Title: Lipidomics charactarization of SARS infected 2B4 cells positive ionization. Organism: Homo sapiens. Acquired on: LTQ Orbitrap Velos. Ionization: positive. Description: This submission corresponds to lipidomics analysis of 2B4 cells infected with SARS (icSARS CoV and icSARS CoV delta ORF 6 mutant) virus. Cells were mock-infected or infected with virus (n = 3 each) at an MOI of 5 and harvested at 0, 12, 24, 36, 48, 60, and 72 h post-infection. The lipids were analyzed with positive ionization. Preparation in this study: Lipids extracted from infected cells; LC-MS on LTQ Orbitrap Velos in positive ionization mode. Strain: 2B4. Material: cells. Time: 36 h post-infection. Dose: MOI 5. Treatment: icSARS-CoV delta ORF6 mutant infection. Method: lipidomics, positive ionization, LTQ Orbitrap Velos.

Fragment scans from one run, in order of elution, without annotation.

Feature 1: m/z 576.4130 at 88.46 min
135.0116 [30]; 139.1360 [21]; 150.1094 [29]; 237.1287 [19]; 239.2107 [56]; 265.2977 [49]; 266.3097 [55]; 303.1810 [22]; 313.3859 [34]; 320.1896 [25]; 322.3345 [50]; 340.2347 [52]; 341.3398 [30]; 348.3191 [14]; 352.1813 [22]; 378.0882 [51]; 399.9774 [21]; 441.0979 [46]; 467.4307 [55]; 475.3683 [71]; 484.4449 [21]; 489.5492 [26]; 492.5040 [23]; 516.2812 [35]; 532.3373 [22]; 541.5561 [48]; 558.6460 [35]; 559.4436 [100]

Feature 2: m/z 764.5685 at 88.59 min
184.0609 [15]; 199.2147 [6]; 277.7684 [4]; 311.2311 [4]; 324.3601 [6]; 378.3398 [26]; 388.3088 [4]; 392.3660 [5]; 437.3495 [4]; 465.9946 [4]; 477.3737 [6]; 491.5618 [6]; 493.4044 [29]; 519.5605 [4]; 521.4362 [9]; 522.4323 [4]; 524.3912 [5]; 536.6209 [3]; 547.6152 [9]; 577.6546 [15]; 579.6715 [13]; 592.5892 [4]; 603.5610 [8]; 619.8774 [5]; 623.6480 [100]; 624.7856 [5]; 629.6090 [6]; 663.4744 [4]; 703.2151 [4]; 705.4648 [20]; 706.3574 [5]; 721.3715 [23]; 746.7135 [25]; 747.7986 [10]; 752.6730 [6]; 755.4795 [7]

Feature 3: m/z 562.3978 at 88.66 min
197.1042 [10]; 209.0337 [13]; 237.1947 [8]; 252.2631 [5]; 263.1409 [7]; 279.2836 [18]; 280.3018 [13]; 296.2372 [13]; 311.3436 [6]; 325.2523 [9]; 362.3410 [5]; 364.3655 [11]; 394.4417 [12]; 420.3152 [11]; 426.2939 [5]; 439.2603 [15]; 463.4759 [6]; 475.1416 [6]; 481.1094 [6]; 491.2813 [4]; 499.2625 [6]; 500.5982 [9]; 502.6833 [24]; 506.7688 [12]; 516.7676 [5]; 519.5442 [8]; 520.9340 [5]; 527.4114 [21]; 528.5644 [8]; 535.1270 [10]; 539.2578 [20]; 544.5553 [100]; 545.5227 [85]; 553.9780 [25]

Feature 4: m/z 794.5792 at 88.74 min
184.0311 [78]; 198.9919 [5]; 265.0999 [4]; 342.3668 [3]; 405.4203 [4]; 437.2744 [5]; 438.2019 [4]; 439.2784 [4]; 457.2231 [9]; 459.3173 [11]; 495.4193 [14]; 509.5494 [9]; 521.5781 [53]; 522.5949 [8]; 523.5503 [86]; 526.3972 [5]; 535.5875 [18]; 537.4726 [8]; 549.5623 [31]; 551.4609 [20]; 577.6345 [3]; 592.2272 [5]; 614.6955 [5]; 632.5237 [6]; 653.6484 [100]; 654.5093 [5]; 670.6913 [6]; 671.7991 [3]; 693.6936 [3]; 700.4043 [4]; 734.6392 [6]; 735.5690 [41]; 736.5377 [12]; 759.6204 [3]; 776.6388 [11]; 777.5121 [21]

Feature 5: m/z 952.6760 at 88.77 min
299.0919 [9]; 305.0258 [6]; 313.2675 [21]; 341.3188 [17]; 345.1752 [16]; 348.1598 [13]; 552.6775 [8]; 577.5906 [17]; 605.8553 [22]; 607.6105 [38]; 628.3882 [17]; 651.6306 [10]; 653.6473 [21]; 655.5782 [22]; 674.7716 [23]; 692.5161 [33]; 743.7444 [7]; 785.8528 [12]; 790.6510 [16]; 816.7793 [10]; 821.6000 [15]; 865.8979 [20]; 867.6261 [55]; 868.2623 [5]; 898.6426 [11]; 902.5677 [6]; 910.7839 [10]; 917.5043 [24]; 934.7543 [16]; 935.7776 [100]; 941.5079 [8]

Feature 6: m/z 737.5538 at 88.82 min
155.0841 [4]; 184.1879 [18]; 185.0928 [7]; 208.9643 [4]; 245.2720 [10]; 263.2948 [100]; 319.3635 [5]; 340.2484 [6]; 455.7581 [7]; 475.3167 [17]; 481.5473 [8]; 509.4453 [5]; 519.2993 [36]; 520.3253 [13]; 527.4525 [10]; 541.3660 [8]; 566.6357 [4]; 581.6313 [8]; 591.6366 [7]; 601.6032 [10]; 602.6049 [4]; 613.6233 [35]; 614.5380 [6]; 625.6293 [8]; 626.9780 [7]; 641.6331 [5]; 652.2440 [4]; 663.6154 [35]; 664.4419 [4]; 669.7509 [10]; 677.6036 [16]; 681.6143 [4]; 702.7952 [9]; 719.5955 [56]; 720.5051 [36]; 737.5612 [88]

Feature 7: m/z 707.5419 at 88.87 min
184.0924 [100]; 184.9867 [22]; 269.3162 [2]; 454.3457 [2]; 455.6705 [5]; 464.4710 [3]; 469.5269 [2]; 480.0082 [3]; 561.4536 [2]; 572.3398 [3]; 580.4889 [3]; 581.5109 [10]; 591.3812 [2]; 592.5720 [6]; 609.5132 [2]; 643.3577 [2]; 647.3919 [3]; 650.5868 [4]; 663.5351 [4]; 664.4286 [4]; 672.1770 [3]; 689.5311 [8]; 693.4448 [4]

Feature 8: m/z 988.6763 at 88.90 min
425.4171 [8]; 575.6790 [15]; 577.5910 [23]; 603.5291 [23]; 604.6909 [7]; 605.6779 [17]; 627.5787 [9]; 646.7165 [12]; 660.0284 [5]; 687.6733 [11]; 689.7889 [100]; 713.3818 [6]; 717.8146 [32]; 766.7766 [14]; 792.8587 [23]; 810.7374 [9]; 850.9438 [11]; 852.8392 [13]; 857.5322 [7]; 877.6600 [16]; 903.7432 [66]; 931.6152 [20]; 970.7092 [18]; 971.6064 [29]

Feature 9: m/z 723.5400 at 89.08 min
173.1231 [4]; 302.3438 [2]; 360.3391 [6]; 364.3877 [12]; 365.2848 [15]; 457.1042 [3]; 470.3658 [2]; 471.3534 [6]; 551.2125 [3]; 561.1119 [6]; 574.5417 [3]; 577.7772 [4]; 581.6987 [2]; 597.3876 [9]; 599.6191 [100]; 600.4011 [3]; 608.5604 [5]; 612.0250 [4]; 625.4554 [5]; 639.4249 [3]; 640.5646 [3]; 664.7021 [9]; 681.4134 [3]; 688.6333 [2]; 705.5573 [8]; 706.4989 [24]

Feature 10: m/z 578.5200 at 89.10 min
135.0593 [11]; 137.1579 [6]; 151.1517 [5]; 153.1100 [6]; 161.1498 [11]; 166.1438 [5]; 221.2195 [17]; 237.2899 [9]; 238.2636 [6]; 247.3109 [23]; 248.3070 [16]; 254.2843 [6]; 265.3336 [74]; 266.2165 [100]; 267.1045 [7]; 270.1713 [6]; 281.2820 [5]; 284.3115 [14]; 285.2798 [8]; 303.2452 [5]; 313.2373 [6]; 321.2845 [24]; 324.2690 [6]; 327.0750 [7]; 450.1915 [7]; 463.3178 [5]; 477.2755 [6]; 503.6006 [6]; 504.5749 [40]; 520.3165 [5]; 522.5818 [10]; 533.4836 [13]; 542.3546 [6]; 560.4127 [23]; 561.4861 [40]; 569.9761 [33]

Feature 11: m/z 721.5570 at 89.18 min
184.0977 [50]; 185.0579 [8]; 191.1018 [3]; 322.3699 [5]; 342.9595 [3]; 369.4095 [9]; 393.3240 [6]; 469.1779 [3]; 482.7021 [2]; 496.4308 [4]; 534.3652 [3]; 575.7783 [4]; 580.7385 [4]; 592.4514 [2]; 595.3641 [100]; 596.4448 [19]; 597.5628 [24]; 598.8352 [6]; 605.7727 [6]; 606.4590 [57]; 607.1907 [2]; 616.3810 [5]; 623.5384 [3]; 661.5737 [32]; 678.4260 [2]; 691.5989 [3]; 703.5894 [8]; 704.5303 [14]; 705.5388 [5]

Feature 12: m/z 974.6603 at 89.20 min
255.1210 [6]; 303.2126 [6]; 309.9354 [9]; 346.0666 [11]; 407.1881 [9]; 563.4090 [8]; 591.7985 [6]; 603.4990 [7]; 625.5975 [9]; 627.5578 [100]; 630.1338 [5]; 655.7299 [57]; 660.7635 [5]; 675.8863 [14]; 701.6923 [12]; 703.1086 [5]; 703.9089 [16]; 710.6890 [4]; 750.5703 [6]; 813.7905 [10]; 857.7191 [23]; 867.9015 [16]; 889.5877 [4]; 914.7696 [5]; 915.6365 [3]; 938.6097 [3]; 957.7250 [16]

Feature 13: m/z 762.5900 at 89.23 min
184.0611 [100]; 185.0587 [21]; 186.0624 [20]; 378.3123 [6]; 431.2817 [2]; 506.4026 [2]; 577.5161 [28]; 664.4634 [2]; 668.6252 [2]; 677.7632 [2]; 714.7723 [2]; 731.6464 [4]; 744.5956 [4]; 745.8835 [2]

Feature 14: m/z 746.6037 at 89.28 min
184.0093 [89]; 482.2746 [3]; 605.5779 [100]; 623.6891 [2]; 703.4835 [21]; 704.5327 [4]; 728.6357 [6]; 729.4161 [9]; 731.0051 [3]

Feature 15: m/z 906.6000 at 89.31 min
282.9090 [5]; 284.0452 [4]; 287.1523 [17]; 311.3022 [9]; 367.3578 [9]; 477.4146 [11]; 507.4887 [5]; 561.8306 [7]; 577.7820 [5]; 578.7599 [12]; 579.6115 [17]; 605.6441 [81]; 606.7727 [14]; 607.6994 [67]; 624.4901 [19]; 631.5551 [18]; 632.7272 [10]; 633.7156 [30]; 646.5551 [65]; 697.6223 [6]; 739.8638 [10]; 745.6926 [7]; 760.9091 [22]; 761.6141 [12]; 768.6296 [6]; 770.6955 [9]; 782.7399 [11]; 787.2099 [14]; 821.7544 [100]; 822.5980 [10]; 846.6089 [11]; 848.6833 [15]; 888.7588 [12]; 889.9297 [42]

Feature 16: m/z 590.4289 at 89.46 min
219.2243 [4]; 252.2775 [3]; 291.3234 [4]; 308.3154 [5]; 339.2343 [3]; 367.2607 [3]; 378.4039 [3]; 396.3760 [2]; 448.7719 [2]; 504.9612 [2]; 513.4075 [3]; 530.0684 [7]; 537.3428 [5]; 546.1999 [3]; 555.3168 [4]; 571.7855 [4]; 572.5399 [20]; 573.4577 [100]; 577.0836 [3]

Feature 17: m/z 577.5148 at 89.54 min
135.1569 [5]; 137.1624 [2]; 149.1689 [2]; 151.1373 [2]; 163.1673 [1]; 165.1668 [3]; 179.1623 [1]; 219.2013 [1]; 221.2324 [3]; 223.2581 [1]; 237.1996 [3]; 239.1841 [22]; 240.2276 [1]; 247.2174 [5]; 251.1926 [1]; 255.2984 [1]; 265.1931 [32]; 266.1051 [3]; 285.3063 [1]; 297.2363 [1]; 303.3150 [1]; 313.3140 [3]; 321.2805 [8]; 341.3723 [2]; 342.1906 [1]; 503.5422 [6]; 517.5169 [1]; 521.3972 [1]; 531.5568 [1]; 559.5245 [2]; 560.5593 [2]; 569.1662 [3]; 577.5232 [100]

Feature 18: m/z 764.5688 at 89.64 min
184.0272 [14]; 185.0822 [3]; 185.9676 [5]; 283.2467 [3]; 331.3955 [3]; 346.1562 [3]; 378.2879 [14]; 413.4213 [5]; 427.1099 [3]; 465.2780 [4]; 477.4703 [11]; 479.7147 [6]; 493.4033 [13]; 495.3216 [5]; 498.4297 [3]; 521.3837 [7]; 535.7956 [5]; 547.7701 [9]; 575.4894 [4]; 579.5792 [19]; 612.9839 [6]; 623.5920 [100]; 624.3635 [10]; 640.6182 [7]; 663.7161 [4]; 679.3666 [3]; 690.6215 [11]; 705.6019 [24]; 709.4042 [12]; 721.5331 [3]; 722.5565 [14]; 728.5659 [5]; 729.5733 [3]; 746.2643 [24]; 746.9084 [9]; 747.5335 [13]

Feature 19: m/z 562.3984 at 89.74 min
135.0073 [5]; 136.0353 [9]; 182.0967 [6]; 219.1501 [7]; 281.1697 [9]; 325.3500 [7]; 337.3334 [6]; 338.8089 [4]; 354.3015 [6]; 364.6813 [7]; 398.0909 [5]; 399.3665 [3]; 403.1441 [8]; 426.1915 [17]; 427.2508 [20]; 431.3379 [12]; 442.9637 [4]; 445.3480 [6]; 458.7755 [11]; 475.4207 [15]; 501.5339 [4]; 503.6591 [17]; 506.3172 [18]; 516.2907 [8]; 521.2659 [3]; 527.5910 [17]; 528.7580 [6]; 545.1603 [100]; 545.8724 [13]; 547.0092 [6]

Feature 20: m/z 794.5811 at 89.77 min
184.0087 [63]; 264.3300 [5]; 436.9938 [9]; 439.1075 [5]; 457.2371 [11]; 458.3035 [4]; 459.2980 [17]; 483.3385 [7]; 491.2768 [4]; 493.4387 [6]; 495.5370 [17]; 510.3074 [6]; 512.3200 [5]; 521.5103 [57]; 523.5078 [100]; 526.5011 [5]; 535.5643 [13]; 537.5262 [8]; 538.4692 [7]; 549.5406 [56]; 551.5865 [17]; 563.6325 [10]; 577.5483 [8]; 616.7668 [7]; 635.7581 [9]; 653.0261 [6]; 653.6367 [86]; 680.4360 [6]; 700.3401 [4]; 709.3827 [4]; 735.6264 [72]; 736.4554 [5]; 752.5652 [4]; 776.6547 [14]; 777.7096 [25]; 794.5848 [81]

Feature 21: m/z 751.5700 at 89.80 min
173.0058 [6]; 241.2049 [7]; 266.2671 [6]; 277.3084 [21]; 279.2730 [12]; 289.9969 [6]; 297.9963 [10]; 298.7717 [10]; 359.2034 [9]; 361.3179 [16]; 362.2380 [6]; 364.2332 [100]; 365.3478 [79]; 387.3405 [25]; 388.3029 [34]; 390.3088 [52]; 391.3059 [41]; 392.3910 [23]; 393.2953 [28]; 415.3213 [11]; 494.3599 [8]; 516.9778 [6]; 527.5884 [7]; 570.4977 [12]; 605.8481 [8]; 609.5125 [12]; 610.6990 [11]; 618.5482 [9]; 627.6802 [38]; 653.5946 [21]; 691.4589 [6]; 692.4740 [6]; 708.5519 [14]; 709.5962 [11]; 733.7597 [65]; 734.6372 [10]

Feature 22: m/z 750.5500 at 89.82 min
184.0708 [3]; 186.1933 [2]; 219.2043 [3]; 361.2899 [16]; 364.2075 [100]; 365.3379 [13]; 386.2185 [7]; 387.3198 [37]; 390.3603 [58]; 392.4846 [18]; 406.4196 [3]; 408.2324 [3]; 414.2356 [2]; 451.2426 [2]; 505.5926 [4]; 507.7690 [4]; 536.2831 [7]; 609.5880 [21]; 626.5488 [3]; 627.5682 [2]; 638.1652 [2]; 652.4445 [3]; 665.4392 [3]; 690.4760 [3]; 692.2570 [7]; 703.5689 [4]; 707.6110 [10]; 709.8645 [6]; 732.4749 [56]

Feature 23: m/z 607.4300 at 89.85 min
135.1010 [4]; 149.1523 [3]; 159.1606 [2]; 167.1913 [2]; 233.1540 [2]; 247.2183 [3]; 248.3006 [7]; 249.2754 [6]; 250.2563 [4]; 265.2842 [16]; 266.1892 [26]; 267.2979 [16]; 268.2697 [7]; 270.0722 [6]; 279.1237 [4]; 321.3694 [4]; 322.2330 [9]; 348.1552 [2]; 350.9451 [2]; 404.8426 [2]; 495.4512 [7]; 511.8753 [2]; 532.6605 [4]; 551.4091 [100]; 552.3383 [5]; 563.3105 [2]; 589.5919 [6]; 590.3509 [4]; 598.6362 [8]

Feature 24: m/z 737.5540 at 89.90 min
184.1494 [18]; 185.1171 [9]; 211.1527 [4]; 263.2139 [100]; 273.3119 [7]; 285.1834 [6]; 292.3611 [6]; 319.2062 [5]; 321.3762 [7]; 378.3916 [7]; 411.2202 [7]; 449.2917 [5]; 455.3224 [7]; 481.2726 [6]; 519.2032 [6]; 583.6920 [20]; 593.7429 [6]; 601.6275 [26]; 602.6935 [9]; 607.5681 [7]; 610.6751 [6]; 611.5303 [12]; 613.5176 [37]; 633.4545 [6]; 636.5374 [9]; 639.5891 [4]; 647.8409 [7]; 661.4050 [5]; 663.6718 [38]; 670.5817 [5]; 679.5867 [4]; 681.6357 [10]; 698.1827 [11]; 702.4566 [11]; 719.8169 [29]; 720.7145 [10]

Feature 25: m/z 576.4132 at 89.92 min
129.0290 [32]; 137.1024 [41]; 149.0770 [19]; 177.1959 [45]; 205.1578 [18]; 218.2662 [22]; 219.2390 [58]; 236.2333 [33]; 241.1378 [20]; 247.2090 [26]; 263.2231 [36]; 264.2119 [36]; 265.2560 [51]; 266.2335 [61]; 313.1740 [42]; 322.3585 [33]; 330.2456 [31]; 333.1419 [20]; 339.3327 [44]; 340.3203 [38]; 386.1924 [49]; 432.5015 [23]; 440.2197 [18]; 445.3680 [22]; 498.1192 [27]; 502.7087 [51]; 503.5536 [18]; 517.0666 [28]; 520.1486 [28]; 520.9099 [30]; 523.8165 [23]; 534.2987 [33]; 541.3140 [39]; 545.2966 [34]; 558.4193 [95]; 559.4274 [100]

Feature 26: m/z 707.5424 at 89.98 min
184.0533 [100]; 185.0686 [16]; 275.0188 [3]; 281.2352 [2]; 339.2729 [2]; 447.3419 [2]; 511.5980 [2]; 551.7477 [2]; 581.0140 [7]; 583.5961 [10]; 591.8981 [3]; 592.5465 [9]; 603.5654 [3]; 609.4091 [6]; 615.6712 [3]; 628.5809 [3]; 634.5172 [2]; 650.0942 [5]; 689.6713 [9]

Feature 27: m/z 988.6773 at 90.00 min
311.2166 [8]; 362.0556 [6]; 496.3514 [9]; 621.5352 [19]; 628.7173 [11]; 629.6989 [10]; 655.6122 [22]; 659.9470 [21]; 664.6639 [4]; 689.6539 [44]; 703.7811 [10]; 717.8484 [11]; 729.5667 [5]; 733.9544 [10]; 751.6017 [15]; 817.8673 [20]; 843.4603 [7]; 856.7589 [9]; 857.5864 [13]; 903.6340 [100]; 904.3531 [8]; 906.4978 [9]; 971.0749 [14]; 972.0305 [37]
